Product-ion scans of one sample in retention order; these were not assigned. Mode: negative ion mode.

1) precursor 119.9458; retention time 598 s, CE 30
120.0188|137
120.0555|999

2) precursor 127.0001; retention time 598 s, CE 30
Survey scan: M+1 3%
93.5789|862
113.4718|999

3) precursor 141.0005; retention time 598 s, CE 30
77.3766|863
100.1996|873
102.9459|999
103.1766|950
110.8566|969

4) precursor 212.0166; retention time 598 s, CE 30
92.0492|294
134.0269|63
136.0427|207
141.0004|314
146.0965|435
148.1121|999
156.0115|201
212.0153|61

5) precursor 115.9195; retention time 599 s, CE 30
89.0134|318
99.9247|137
115.9193|999

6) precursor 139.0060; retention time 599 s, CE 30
77.1068|35
92.0172|36
96.9588|999
139.0061|313

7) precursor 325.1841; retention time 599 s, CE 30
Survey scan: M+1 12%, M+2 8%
92.9267|32
183.0116|19
184.0183|10
187.1854|8
188.9705|11
227.2547|8
257.7091|8
294.0717|8
325.1847|999

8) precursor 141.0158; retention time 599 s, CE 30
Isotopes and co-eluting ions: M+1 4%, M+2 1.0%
71.5705|999
86.3836|897
88.2142|904

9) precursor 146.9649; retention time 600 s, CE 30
72.9596|917
90.1038|999
146.9650|959

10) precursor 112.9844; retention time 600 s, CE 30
71.4505|752
108.3105|999

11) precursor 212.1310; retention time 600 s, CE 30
92.0493|334
136.0427|217
141.0004|311
146.0965|449
148.1121|999
156.0113|208

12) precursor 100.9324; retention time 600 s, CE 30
99.9246|599
100.9324|999

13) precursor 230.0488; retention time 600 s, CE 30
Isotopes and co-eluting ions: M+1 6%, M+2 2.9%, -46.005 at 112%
153.5171|260
184.0434|999
217.5602|260
217.5801|516

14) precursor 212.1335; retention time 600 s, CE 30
92.0493|262
136.0427|195
141.0005|285
146.0965|441
148.1122|999
156.0114|177
212.1368|69

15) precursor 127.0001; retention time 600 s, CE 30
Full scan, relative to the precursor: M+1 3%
84.9891|917
91.2774|999
103.0993|958

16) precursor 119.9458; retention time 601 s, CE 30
79.0294|999
119.9456|965

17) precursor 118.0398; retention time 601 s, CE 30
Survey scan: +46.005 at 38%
91.0289|580
95.9391|133
100.9246|219
118.0396|999

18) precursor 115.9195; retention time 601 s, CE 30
89.0133|324
99.9246|136
115.9195|999

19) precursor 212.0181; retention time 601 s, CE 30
92.0493|306
136.0426|225
141.0005|268
146.0965|443
148.1122|999
156.0114|195

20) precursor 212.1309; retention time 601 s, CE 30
92.0493|298
134.0266|60
136.0425|225
141.0003|303
146.0965|472
148.1121|999
156.0114|230

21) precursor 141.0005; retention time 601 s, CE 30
72.0548|879
74.9147|825
82.0754|743
84.9664|730
87.9660|810
92.8944|754
98.9539|902
105.9710|870
113.9238|800
117.0108|920
122.8832|802
126.1168|903
128.9985|999
139.1510|871

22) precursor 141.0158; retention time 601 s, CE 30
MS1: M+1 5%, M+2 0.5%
75.8472|769
141.0197|999

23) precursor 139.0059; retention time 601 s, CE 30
96.9589|999
98.5297|39
98.5380|41
102.0543|49
108.6562|34
139.0061|351

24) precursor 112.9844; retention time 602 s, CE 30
94.3661|999
103.6122|927
109.4472|962

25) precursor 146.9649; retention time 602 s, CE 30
74.7785|821
100.2397|904
102.2898|827
115.3117|999

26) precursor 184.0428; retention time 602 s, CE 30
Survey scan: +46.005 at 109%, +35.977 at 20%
76.9687|53
94.9793|38
148.0224|5
157.0513|6
164.0156|7
166.0321|127
182.0272|22
184.0428|999

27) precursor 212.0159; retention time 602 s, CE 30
92.0494|286
134.0268|68
136.0426|261
141.0005|283
146.0965|491
148.1121|999
156.0115|231

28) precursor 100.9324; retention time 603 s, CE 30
99.9246|640
100.9119|6
100.9323|999

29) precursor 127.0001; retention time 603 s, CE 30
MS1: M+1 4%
75.3646|946
94.2138|999
108.8440|869
123.5364|927

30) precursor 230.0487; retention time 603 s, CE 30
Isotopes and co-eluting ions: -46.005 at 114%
90.3375|474
106.1598|495
164.9433|467
184.0428|999
203.9738|540
220.7157|690

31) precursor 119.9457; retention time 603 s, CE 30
88.7600|999

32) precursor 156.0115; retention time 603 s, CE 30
74.0362|10
78.9722|18
79.9798|15
88.0026|45
92.0493|386
98.0236|13
156.0115|999

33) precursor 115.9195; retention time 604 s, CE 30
89.0133|242
99.9246|100
115.9195|999

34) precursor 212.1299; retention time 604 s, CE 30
92.0493|313
136.0428|252
141.0004|288
146.0965|453
148.1122|999
156.0115|213

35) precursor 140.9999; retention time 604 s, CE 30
79.8734|999

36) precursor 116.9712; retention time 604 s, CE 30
89.0641|47
90.0084|72
99.9246|999

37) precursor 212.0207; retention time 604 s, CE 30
92.0493|314
134.0271|51
136.0426|225
141.0005|302
146.0966|420
148.1122|999
156.0114|206

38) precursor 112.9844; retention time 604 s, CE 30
75.9913|999

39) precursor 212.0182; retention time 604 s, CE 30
92.0493|280
134.0268|63
136.0428|207
141.0005|261
146.0965|427
148.1122|999
156.0114|177
212.0148|68

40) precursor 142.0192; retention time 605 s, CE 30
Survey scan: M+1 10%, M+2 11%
101.8328|852
115.0294|999

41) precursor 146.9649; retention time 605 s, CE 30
74.3374|996
118.3844|999
123.2277|968

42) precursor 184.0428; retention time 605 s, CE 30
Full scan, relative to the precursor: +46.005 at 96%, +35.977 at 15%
76.9688|62
78.9844|7
94.9793|34
148.0222|5
166.0321|125
182.0273|20
184.0428|999

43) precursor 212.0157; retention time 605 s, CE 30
92.0493|279
136.0427|209
141.0003|297
146.0964|458
148.1122|999
156.0116|180

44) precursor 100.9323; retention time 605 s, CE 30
98.0575|5
100.9323|999

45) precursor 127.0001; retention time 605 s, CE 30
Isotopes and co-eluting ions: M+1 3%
86.6371|999
94.9018|774

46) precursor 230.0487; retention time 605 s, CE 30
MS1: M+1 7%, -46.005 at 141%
92.8082|417
129.8710|406
165.8871|465
184.0432|999
210.7312|430
220.7242|719

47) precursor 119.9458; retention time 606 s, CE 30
78.6016|874
85.9031|999

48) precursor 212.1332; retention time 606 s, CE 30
92.0493|268
136.0428|207
141.0005|298
146.0965|414
148.1121|999
156.0115|240

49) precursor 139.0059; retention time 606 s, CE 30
93.9749|39
96.9590|999
110.0391|52
139.0062|273

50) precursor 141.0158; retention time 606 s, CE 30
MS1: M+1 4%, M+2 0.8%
78.8154|815
102.9090|780
129.1409|999

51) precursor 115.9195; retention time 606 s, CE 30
89.0134|232
99.9246|209
115.9195|999

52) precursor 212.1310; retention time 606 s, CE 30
92.0494|326
134.0271|65
136.0427|213
141.0004|335
146.0965|465
148.1122|999
156.0116|233

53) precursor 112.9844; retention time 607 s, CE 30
89.8314|999

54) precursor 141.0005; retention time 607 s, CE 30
89.3030|913
92.1236|977
122.8744|999

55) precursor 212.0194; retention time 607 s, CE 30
92.0493|263
134.0267|49
136.0427|206
141.0005|287
146.0965|435
148.1122|999
156.0116|222

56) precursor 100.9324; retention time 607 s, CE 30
79.0103|5
100.9324|999

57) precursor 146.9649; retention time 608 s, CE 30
74.7422|999
83.0046|835
113.2129|924
127.9914|882

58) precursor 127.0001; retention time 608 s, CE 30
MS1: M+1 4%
86.3282|995
95.6169|999

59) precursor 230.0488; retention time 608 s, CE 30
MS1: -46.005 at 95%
107.3215|258
123.5498|254
130.6787|263
134.2750|285
158.7220|292
184.0435|999
217.9138|524
217.9343|369

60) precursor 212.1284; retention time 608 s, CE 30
92.0494|307
134.0273|57
136.0428|201
141.0005|321
146.0965|473
148.1122|999
156.0116|202

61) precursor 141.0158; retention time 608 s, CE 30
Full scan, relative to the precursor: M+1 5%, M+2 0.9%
75.9901|999
129.6681|995

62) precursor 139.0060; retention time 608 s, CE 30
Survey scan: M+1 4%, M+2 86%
72.4334|40
74.2261|41
75.4629|43
96.9589|999
102.0914|42
139.0057|313

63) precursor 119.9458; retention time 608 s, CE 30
72.0966|708
75.8929|702
119.9459|999

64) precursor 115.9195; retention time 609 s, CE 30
87.9006|57
89.0133|244
99.9246|235
115.9195|999

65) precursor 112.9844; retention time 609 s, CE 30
71.7087|771
77.3950|999
84.2675|889

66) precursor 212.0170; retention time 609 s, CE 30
92.0493|318
136.0426|219
141.0004|263
146.0965|402
148.1122|999
156.0113|175
212.0138|68

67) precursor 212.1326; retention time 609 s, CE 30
92.0493|308
134.0268|64
136.0427|235
141.0005|286
146.0965|440
148.1121|999
156.0114|185

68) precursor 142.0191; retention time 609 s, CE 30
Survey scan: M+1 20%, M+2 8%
70.5208|813
81.4422|828
85.1672|811
102.7807|999
125.7792|813
140.5020|719

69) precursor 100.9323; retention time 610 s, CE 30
99.9246|587
100.9324|999

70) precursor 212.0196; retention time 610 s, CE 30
92.0494|262
136.0427|221
141.0005|286
146.0964|439
148.1121|999
156.0114|181

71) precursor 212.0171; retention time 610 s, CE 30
92.0494|270
134.0267|62
136.0424|196
141.0005|258
146.0965|414
148.1122|999
156.0115|187

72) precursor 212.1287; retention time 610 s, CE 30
92.0493|301
136.0427|221
141.0004|333
146.0964|447
148.1121|999
156.0114|198

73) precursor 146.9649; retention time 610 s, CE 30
85.1764|999
87.2114|921
95.9724|985
142.3672|960

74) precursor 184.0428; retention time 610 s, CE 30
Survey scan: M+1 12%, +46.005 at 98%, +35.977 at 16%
76.9687|61
94.9793|34
148.0215|5
157.0512|7
164.0162|7
166.0320|134
182.0268|23
184.0428|999

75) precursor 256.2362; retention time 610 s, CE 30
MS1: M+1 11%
166.0322|28
184.0427|179
256.2364|999

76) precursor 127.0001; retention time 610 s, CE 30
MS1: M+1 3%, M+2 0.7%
83.6276|999

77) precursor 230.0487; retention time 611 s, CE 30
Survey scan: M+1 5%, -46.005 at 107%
103.8288|433
109.3566|400
111.0826|422
117.5097|407
184.0437|702
217.9194|999

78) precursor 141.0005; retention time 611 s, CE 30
74.7937|906
77.3836|899
88.8531|890
117.8393|999

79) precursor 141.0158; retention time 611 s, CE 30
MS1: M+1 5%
72.7548|769
80.1632|790
97.2958|875
99.0054|824
141.0188|999

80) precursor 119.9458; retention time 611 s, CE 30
116.6241|999

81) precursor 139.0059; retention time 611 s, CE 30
78.5504|39
96.2867|36
96.9589|999
111.3949|39
120.6003|38
139.0061|352

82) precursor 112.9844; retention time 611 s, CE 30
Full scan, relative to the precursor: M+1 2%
83.1518|928
86.1561|958
103.5416|999

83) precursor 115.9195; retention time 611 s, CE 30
74.8853|65
89.0132|293
99.9246|221
115.9194|999

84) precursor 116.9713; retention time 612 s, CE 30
74.9607|63
90.0084|80
99.9246|999

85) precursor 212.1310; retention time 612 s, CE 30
92.0494|280
134.0269|64
136.0428|223
141.0002|295
146.0965|445
148.1122|999
156.0114|201

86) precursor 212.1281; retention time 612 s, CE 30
92.0494|308
136.0426|229
141.0005|331
146.0965|489
148.1121|999
156.0113|206

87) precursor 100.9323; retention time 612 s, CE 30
99.9246|684
100.9323|999

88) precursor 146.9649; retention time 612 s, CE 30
146.9860|999

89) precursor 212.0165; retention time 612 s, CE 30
92.0494|297
136.0426|183
141.0005|303
146.0965|447
148.1121|999
156.0115|207

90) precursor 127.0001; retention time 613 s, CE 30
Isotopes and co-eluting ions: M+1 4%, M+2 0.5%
80.5483|908
93.6401|999
98.6361|867

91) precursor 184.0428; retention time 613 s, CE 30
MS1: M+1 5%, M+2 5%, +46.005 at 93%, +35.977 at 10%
76.9686|59
78.9844|6
94.9793|30
157.0510|5
164.0164|14
166.0322|146
182.0270|18
184.0428|999

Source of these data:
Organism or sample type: Homo sapiens
Acquired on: Thermo Q Exactive HF hybrid Orbitrap
This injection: treatment: fatty acid supplementation; material: iPSC-derived cardiomyocytes; time: 6 days; genotype: HADHA knockout; mass range: lowmz; method: reversed phase C18, negative mode
Data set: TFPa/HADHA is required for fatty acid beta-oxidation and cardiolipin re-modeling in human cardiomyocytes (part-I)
